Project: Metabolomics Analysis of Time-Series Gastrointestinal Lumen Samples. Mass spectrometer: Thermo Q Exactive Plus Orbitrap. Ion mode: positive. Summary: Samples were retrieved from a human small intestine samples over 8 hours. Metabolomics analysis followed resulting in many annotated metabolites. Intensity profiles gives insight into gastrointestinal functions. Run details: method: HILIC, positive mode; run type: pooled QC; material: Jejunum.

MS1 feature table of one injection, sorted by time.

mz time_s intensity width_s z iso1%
166.1594 88 2.8e5 2 - -
462.1075 88 2.3e5 2 - -
412.2450 88 4.8e5 2 - -
184.1702 88 3.1e5 2 - -
451.1026 88 3.0e5 2 - -
457.3032 88 2.5e5 2 - -
257.2229 89 3.4e5 2 - -
450.2710 89 3.5e5 3 1 27
163.0393 89 3.4e5 2 - -
277.0861 90 1.6e6 2 1 10
217.1075 90 1.2e6 2 - -
110.0603 90 1.0e6 2 - -
319.1296 90 9.9e5 3 - -
322.1438 90 8.9e5 2 - -
280.1762 90 8.4e5 2 - -
235.1181 90 7.6e5 1 - -
252.1449 90 7.5e5 2 - -
254.0100 90 7.1e5 2 - -
266.0813 90 6.9e5 2 - -
260.0230 90 5.0e5 2 - -
124.0760 90 4.4e5 3 - -
169.0976 90 3.0e5 2 - -
449.0760 90 2.9e5 2 - -
302.1032 90 2.8e5 2 - -
118.0655 90 2.2e6 5 - -
593.3350 90 6.8e5 2 - -
289.1191 90 6.4e5 3 1 21
170.1543 90 5.4e5 2 - -
347.1611 90 5.1e5 2 - -
209.1389 90 4.0e5 1 - -
448.0921 90 2.6e5 2 - -
295.2277 90 2.3e5 2 - -
599.2874 91 2.5e6 2 1 33
184.1337 91 2.2e6 1 - -
202.1443 91 1.5e6 1 - -
598.2801 91 1.2e6 2 - -
595.3507 91 1.1e6 1 1 30
439.3541 91 1.0e6 2 - -
247.2024 91 9.4e5 1 - -
348.2754 91 7.9e5 2 - -
243.2074 91 7.3e5 2 - -
313.1556 91 4.5e5 3 - -
398.2912 91 4.5e5 2 - -
238.1658 91 3.4e5 1 - -
195.1136 91 3.1e5 2 - -
497.3480 91 3.0e5 2 - -
425.3383 91 1.3e6 1 - -
258.1708 91 6.6e5 2 - -
303.2287 91 3.3e5 1 - -
128.1073 91 2.9e5 2 - -
315.1348 91 2.5e5 2 - -
349.1402 91 2.3e5 2 - -
333.1453 92 1.8e6 2 1 22
597.3661 92 1.6e6 2 - -
301.1192 92 1.0e6 2 1 16
378.2034 92 4.0e5 3 - -
180.1024 92 3.8e5 2 - -
236.0925 92 3.2e5 2 - -
305.1869 92 3.1e5 2 - -
144.1023 92 1.7e6 2 - -
142.1230 92 1.6e6 2 - -
299.1398 92 1.1e6 3 1 21
210.1107 92 9.9e5 2 - -
124.1124 92 7.0e5 2 - -
153.0914 92 5.5e5 2 - -
214.0314 92 5.5e5 4 1 12
125.0964 92 4.5e5 2 - -
303.1713 92 4.2e5 2 - -
152.1074 92 3.9e5 2 - -
126.0916 92 3.8e5 2 - -
107.0858 92 3.6e5 2 - -
116.1436 92 2.6e5 124 - -
335.1610 92 2.3e5 1 - -
102.1280 93 1.5e6 5 - -
88.1123 93 9.3e5 5 - -
550.6297 93 4.6e5 2 1 39
331.1662 93 2.7e5 4 - -
330.1582 93 2.5e5 3 - -
186.0878 94 1.5e6 2 - -
397.3071 94 8.5e5 3 1 28
61.0400 94 5.1e5 9 - -
245.0885 94 4.7e5 2 - -
109.0287 94 2.6e5 2 - -
460.3753 94 2.3e5 2 - -
86.0602 94 1.4e6 2 - -
60.0447 94 1.2e6 3 1 6
97.0399 94 8.7e5 2 - -
88.1123 95 1.0e6 17 - -
468.2829 95 3.9e5 3 1 26
101.0793 95 6.8e5 5 - -
111.0556 95 2.9e5 2 - -
141.0007 96 2.5e6 64 1 8
77.0386 96 1.7e6 6 - -
214.1465 96 6.1e5 30 1 14
118.0865 97 2.7e5 12 - -
101.0793 97 1.6e6 3 1 3
61.0400 97 4.7e5 5 - -
168.0773 98 2.4e5 3 - -
74.0966 98 2.1e6 4 - -
214.1506 98 4.1e5 2 - -
181.0725 98 7.1e5 3 1 12
89.0599 98 4.7e5 2 - -
133.0862 99 5.4e5 2 - -
240.1811 99 2.3e6 3 1 10
177.1126 99 3.8e5 2 - -
123.1004 100 7.8e5 3 - -
434.0762 100 2.4e5 3 - -
79.0214 100 6.3e5 1 - -
326.3790 100 5.6e5 2 1 25
61.0400 100 4.8e5 9 - -
307.0966 100 2.3e5 4 - -
74.0966 101 2.2e6 4 - -
79.0214 101 1.4e6 2 - -
262.0387 101 1.2e6 4 1 10
279.0652 101 5.6e5 4 1 7
182.0817 102 3.3e5 3 - -
664.2215 102 7.1e5 2 1 28
662.2240 102 5.3e5 2 - -
284.2074 102 4.6e5 2 - -
299.0679 102 3.7e5 5 - -
356.3532 102 3.0e5 3 - -
152.0710 103 1.8e6 3 1 9
322.1439 103 1.3e6 4 1 15
277.0861 103 1.2e6 4 1 12
388.3948 103 1.1e6 2 1 32
110.0603 103 1.1e6 3 1 6
254.0100 103 8.9e5 4 - -
60.0447 103 8.2e5 10 - -
628.2446 103 6.6e5 2 1 30
626.2478 103 5.6e5 2 1 28
299.1609 103 2.7e5 10 - -
89.0599 103 1.3e6 3 - -
173.0789 103 5.5e5 2 - -
214.0349 103 5.2e5 6 - -
301.1192 104 3.2e5 7 - -
300.2024 104 2.2e6 3 1 10
74.0966 104 2.0e6 2 - -
283.1758 104 6.4e5 2 - -
188.1285 104 3.7e5 4 - -
522.0746 105 1.0e6 3 1 19
328.3218 105 8.7e5 2 1 21
170.1179 105 6.8e5 5 1 13
333.1453 105 3.9e5 6 1 26
233.1864 105 3.5e5 4 - -
299.1397 105 3.5e5 7 1 22
118.0865 106 7.5e5 3 - -
119.0688 106 3.2e5 171 - -
83.0811 106 2.6e5 3 - -
74.0966 106 2.1e6 2 - -
344.3086 106 1.4e6 2 1 23
340.3945 106 8.6e5 2 1 25
214.1058 106 5.0e5 81 - -
240.1810 106 4.1e5 5 - -
344.2288 107 1.5e6 2 1 17
396.1121 108 8.6e5 4 1 21
312.3632 108 7.5e5 2 1 25
326.3426 108 1.6e6 2 1 21
174.1130 108 3.0e5 7 - -
388.2550 109 1.4e6 3 1 18
239.1494 109 1.2e6 4 1 16
156.1023 109 3.8e5 7 - -
219.1709 109 3.2e5 6 - -
279.0651 109 2.3e5 5 - -
256.1760 109 7.7e5 4 1 9
262.0386 109 5.1e5 5 - -
92.0371 109 2.7e5 4 - -
74.0966 110 2.1e6 6 - -
77.0388 110 1.5e6 10 - -
284.3319 110 1.1e6 2 1 26
214.0346 110 5.2e5 2 - -
275.1607 110 4.4e5 2 - -
213.0988 110 4.3e5 13 - -
432.2813 111 9.9e5 2 1 21
110.0603 111 9.7e5 2 1 4
230.1030 111 5.7e5 3 - -
121.0399 111 4.9e5 2 - -
214.1502 111 4.3e5 5 - -
60.0447 111 8.3e5 3 - -
61.0400 111 5.0e5 16 - -
121.0399 112 1.7e6 4 1 7
346.3112 112 4.3e5 3 1 21
286.1405 112 1.2e6 3 1 13
300.2024 112 4.3e5 4 - -
614.3063 112 2.8e5 7 - -
291.0959 113 1.2e6 3 1 15
101.0793 113 6.2e5 17 - -
612.2953 113 3.1e5 10 - -
214.1091 113 2.4e5 8 - -
123.1004 114 7.6e5 2 - -
284.2956 114 7.1e5 3 1 20
476.3077 114 5.8e5 3 1 26
104.0708 114 3.0e5 6 - -
88.1123 114 8.5e5 6 - -
613.3030 114 6.5e5 9 - -
344.2287 115 2.6e5 5 1 15
259.1482 116 3.6e5 227 - -
520.3339 116 4.4e5 4 1 21
228.2692 116 2.7e5 2 - -
346.1770 117 2.6e5 3 - -
74.0966 118 2.1e6 5 - -
